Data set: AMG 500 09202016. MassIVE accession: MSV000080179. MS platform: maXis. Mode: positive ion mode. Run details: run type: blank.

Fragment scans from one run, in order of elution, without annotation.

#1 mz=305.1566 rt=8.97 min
81.035 10% / 113.063 10% / 143.985 11% / 161.133 16% /
182.081 9% / 205.193 9% / 245.017 8% / 303.034 12% /
303.143 24% / 305.159 100%

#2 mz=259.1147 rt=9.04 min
110.070 11% / 125.066 8% / 231.247 12% / 259.114 100%

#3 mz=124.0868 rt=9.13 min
124.088 100%

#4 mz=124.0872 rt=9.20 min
83.057 5% / 124.088 100%

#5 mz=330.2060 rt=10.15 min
83.059 16% / 107.063 14% / 124.088 53% / 165.116 33% /
166.097 14% / 207.125 100% / 208.130 16% / 227.205 18% /
230.139 28% / 253.165 10%

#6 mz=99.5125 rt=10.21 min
74.937 11% / 83.995 4% / 87.005 11% / 88.952 11% /
96.009 43% / 97.011 100% / 98.008 26%

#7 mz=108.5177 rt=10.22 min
81.940 15% / 86.005 15% / 87.005 93% / 88.004 16% /
88.996 5% / 96.009 30% / 97.011 71% / 98.011 100% /
100.024 13%

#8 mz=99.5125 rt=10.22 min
79.000 6% / 87.005 32% / 88.004 32% / 92.949 8% /
96.008 20% / 97.011 100% / 98.006 7%

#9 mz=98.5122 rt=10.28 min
74.952 3% / 78.997 7% / 87.004 94% / 87.061 4% /
90.947 3% / 94.988 8% / 95.076 3% / 96.009 100% /
96.119 7% / 97.011 7%

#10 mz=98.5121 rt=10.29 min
77.997 7% / 86.005 22% / 86.044 8% / 86.983 9% /
87.005 55% / 88.020 6% / 92.952 7% / 95.011 12% /
96.010 100% / 97.009 25%

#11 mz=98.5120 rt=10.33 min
74.951 6% / 77.998 9% / 86.007 6% / 87.003 46% /
87.120 10% / 95.010 24% / 96.009 100% / 97.010 21%

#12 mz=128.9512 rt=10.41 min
86.955 10% / 114.972 100% / 118.968 3% / 124.962 7% /
128.953 72%

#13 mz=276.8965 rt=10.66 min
169.934 30% / 201.922 32% / 203.941 36% / 211.929 33% /
213.893 35% / 213.924 100% / 219.935 31% / 229.932 39% /
231.929 50% / 253.881 37%

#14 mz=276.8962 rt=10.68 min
168.928 29% / 169.933 63% / 185.926 30% / 195.872 26% /
201.925 34% / 204.951 30% / 213.926 66% / 231.932 100% /
236.938 33% / 254.946 54%

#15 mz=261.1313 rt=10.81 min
115.957 16% / 132.988 11% / 144.091 12% / 204.946 15% /
237.908 14% / 237.951 12% / 251.010 15% / 255.915 15% /
259.247 12% / 261.135 100%

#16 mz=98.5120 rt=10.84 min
86.009 12% / 87.004 85% / 95.011 14% / 95.096 6% /
96.009 100%

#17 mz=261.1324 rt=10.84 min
146.958 10% / 154.911 19% / 190.868 11% / 236.904 20% /
237.947 15% / 261.130 100%

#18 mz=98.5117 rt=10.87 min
86.004 9% / 87.003 100% / 90.950 8% / 96.009 61%

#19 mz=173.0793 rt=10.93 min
84.937 12% / 90.945 10% / 102.948 10% / 125.959 22% /
132.968 13% / 143.972 18% / 148.976 100% / 149.943 11% /
155.970 12% / 173.076 23%

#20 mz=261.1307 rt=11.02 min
186.936 10% / 198.895 14% / 214.898 20% / 219.942 13% /
222.917 19% / 226.136 15% / 231.915 10% / 236.882 18% /
258.882 21% / 261.132 100%

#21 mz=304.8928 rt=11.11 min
180.889 31% / 195.876 23% / 198.899 22% / 215.902 27% /
226.893 100% / 246.870 20% / 253.883 67% / 276.904 21% /
280.867 20% / 303.145 23%

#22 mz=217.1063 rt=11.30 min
89.942 9% / 123.080 7% / 133.929 9% / 169.947 11% /
174.952 7% / 190.935 7% / 198.187 16% / 217.105 100%

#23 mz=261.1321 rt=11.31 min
110.103 12% / 148.979 10% / 173.000 15% / 196.919 10% /
209.987 14% / 218.882 18% / 246.834 13% / 261.136 100%

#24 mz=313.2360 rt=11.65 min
109.102 11% / 134.104 9% / 179.103 7% / 247.240 6% /
253.139 7% / 266.253 6% / 279.229 7% / 311.156 5% /
311.211 10% / 313.238 100%

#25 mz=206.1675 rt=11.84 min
119.088 8% / 137.136 17% / 163.118 7% / 191.093 12% /
191.142 100%

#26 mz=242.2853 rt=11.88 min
113.131 6% / 242.284 100%

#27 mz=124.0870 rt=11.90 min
110.046 12% / 124.086 100%

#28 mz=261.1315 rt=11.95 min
89.061 11% / 259.208 14% / 261.134 100%

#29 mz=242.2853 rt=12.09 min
85.104 13% / 161.135 3% / 232.866 4% / 242.286 100%

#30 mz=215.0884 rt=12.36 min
138.838 11% / 197.177 10% / 215.089 100%

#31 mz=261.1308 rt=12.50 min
120.079 14% / 157.000 10% / 226.887 9% / 235.827 9% /
261.128 100%

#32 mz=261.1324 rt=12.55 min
226.889 12% / 228.888 10% / 231.902 11% / 233.917 11% /
234.953 12% / 236.874 10% / 241.872 8% / 249.907 8% /
259.113 10% / 261.130 100%

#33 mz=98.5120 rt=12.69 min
76.999 17% / 78.000 15% / 86.007 13% / 87.005 81% /
88.003 15% / 95.908 7% / 96.009 100%

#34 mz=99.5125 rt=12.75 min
87.004 100% / 88.004 14% / 88.999 3% / 90.946 5% /
92.949 2% / 96.009 79% / 97.009 83% / 97.037 4% /
97.095 2% / 98.008 10%

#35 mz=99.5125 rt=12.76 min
77.998 3% / 87.005 44% / 88.003 10% / 90.948 11% /
96.009 100% / 96.035 5% / 96.127 5% / 97.010 86% /
98.008 8%

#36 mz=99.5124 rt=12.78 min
77.997 6% / 87.004 59% / 87.076 8% / 88.002 27% /
88.020 7% / 92.949 8% / 93.000 9% / 96.008 97% /
97.009 100% / 98.007 21%
